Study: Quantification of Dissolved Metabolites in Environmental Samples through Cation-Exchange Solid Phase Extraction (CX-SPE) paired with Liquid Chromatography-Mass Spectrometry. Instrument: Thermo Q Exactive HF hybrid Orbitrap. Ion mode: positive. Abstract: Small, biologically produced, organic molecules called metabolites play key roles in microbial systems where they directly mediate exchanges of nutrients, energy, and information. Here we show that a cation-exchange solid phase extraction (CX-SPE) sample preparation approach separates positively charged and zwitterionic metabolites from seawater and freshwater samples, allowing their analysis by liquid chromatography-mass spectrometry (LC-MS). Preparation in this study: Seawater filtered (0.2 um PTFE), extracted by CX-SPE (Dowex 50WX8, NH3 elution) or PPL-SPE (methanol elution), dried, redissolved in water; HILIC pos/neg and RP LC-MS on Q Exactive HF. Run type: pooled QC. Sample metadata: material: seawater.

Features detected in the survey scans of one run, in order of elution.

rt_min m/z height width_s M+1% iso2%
2.90 180.989 1.4e5 8 - -
2.90 269.966 1.4e5 7 - -
2.90 442.869 8.8e4 9 - -
2.90 519.947 7.9e4 9 - -
2.90 443.032 5.8e4 21 - -
2.90 226.971 5.3e4 8 - -
2.90 504.919 5.3e4 9 - -
2.90 334.033 4.5e4 6 - -
2.90 232.096 4.4e4 6 - -
2.90 245.091 4.3e4 7 - -
2.90 559.988 3.4e4 6 - -
2.90 141.139 3.3e4 102 - -
2.90 590.064 3.2e4 47 - -
2.90 394.234 2.9e4 52 - -
2.90 288.916 2.7e4 6 - -
2.90 591.404 2.4e4 8 - -
2.90 227.184 2.3e4 56 - -
2.90 227.701 2.2e4 9 - -
2.90 209.915 2.0e4 5 - -
2.92 150.113 2.2e4 6 - -
2.92 410.374 1.9e4 10 - -
2.92 666.002 1.9e4 9 - -
2.93 127.050 4.5e4 27 - -
2.95 207.926 4.1e4 10 - -
2.95 272.103 3.9e4 9 - -
2.95 140.071 3.5e4 52 - -
2.95 771.075 2.9e4 8 - -
2.95 313.143 2.5e4 16 - -
2.95 246.134 2.3e4 13 - -
2.95 708.512 2.3e4 10 - -
2.95 151.033 2.1e4 49 - -
2.95 216.095 1.9e4 5 - -
2.96 257.152 1.2e5 34 - -
2.96 608.120 6.5e4 13 - -
2.96 254.160 4.3e4 14 - -
2.96 475.297 3.4e4 61 - -
2.96 119.061 3.2e4 22 - -
2.96 91.042 2.2e4 20 - -
2.96 137.071 2.2e4 15 - -
2.96 506.205 2.2e4 9 - -
2.96 61.062 2.1e4 12 - -
2.96 184.097 2.0e4 5 - -
2.96 240.142 2.0e4 10 - -
2.98 105.045 1.4e5 30 - -
2.98 195.088 2.2e4 20 - -
2.98 493.327 1.6e4 8 - -
3.00 168.096 7.6e4 24 - -
3.00 158.097 2.4e4 66 - -
3.01 355.102 2.0e4 15 - -
3.03 180.113 2.0e4 17 - -
3.06 79.042 4.1e4 201 - -
3.06 232.062 2.7e4 20 - -
3.06 229.199 2.5e4 32 - -
3.06 240.123 2.4e4 7 - -
3.06 89.060 1.8e4 12 - -
3.07 153.066 2.5e4 18 - -
3.07 123.081 2.4e4 27 - -
3.07 391.190 2.4e4 18 - -
3.07 163.050 2.4e4 8 - -
3.07 289.249 2.1e4 14 - -
3.07 288.144 1.9e4 8 - -
3.07 252.138 1.9e4 10 - -
3.09 439.211 2.0e4 10 - -
3.11 227.698 2.0e4 9 - -
3.11 371.327 1.9e4 18 - -
3.11 82.049 1.8e4 7 - -
3.11 358.234 1.8e4 10 - -
3.12 175.039 1.0e5 13 - -
3.12 505.121 2.3e4 41 - -
3.12 168.102 2.0e4 7 - -
3.12 506.040 1.9e4 7 - -
3.12 117.103 1.8e4 14 - -
3.14 131.076 6.1e4 12 - -
3.14 148.097 4.4e4 22 - -
3.14 138.128 4.1e4 24 - -
3.14 512.504 2.8e4 167 - -
3.14 167.082 2.8e4 40 - -
3.14 105.074 2.7e4 14 - -
3.14 358.163 2.6e4 16 - -
3.14 316.176 2.5e4 18 - -
3.14 140.118 2.3e4 14 - -
3.14 275.104 2.2e4 13 - -
3.14 152.107 2.1e4 7 - -
3.14 261.121 2.1e4 7 - -
3.15 216.066 3.8e4 16 - -
3.15 244.264 1.7e4 9 - -
3.17 195.113 2.6e4 73 - -
3.17 82.946 2.1e4 16 - -
3.17 244.118 1.8e4 16 - -
3.18 167.154 2.3e4 7 - -
3.20 431.385 5.1e4 94 - -
3.20 141.066 3.0e4 32 - -
3.20 708.512 2.3e4 18 - -
3.20 218.211 2.1e4 20 - -
3.20 524.216 2.1e4 9 - -
3.20 82.053 2.0e4 22 - -
3.20 314.180 1.9e4 15 - -
3.22 215.103 2.3e4 8 - -
3.23 112.062 6.7e4 14 - -
3.23 189.066 2.5e4 28 - -
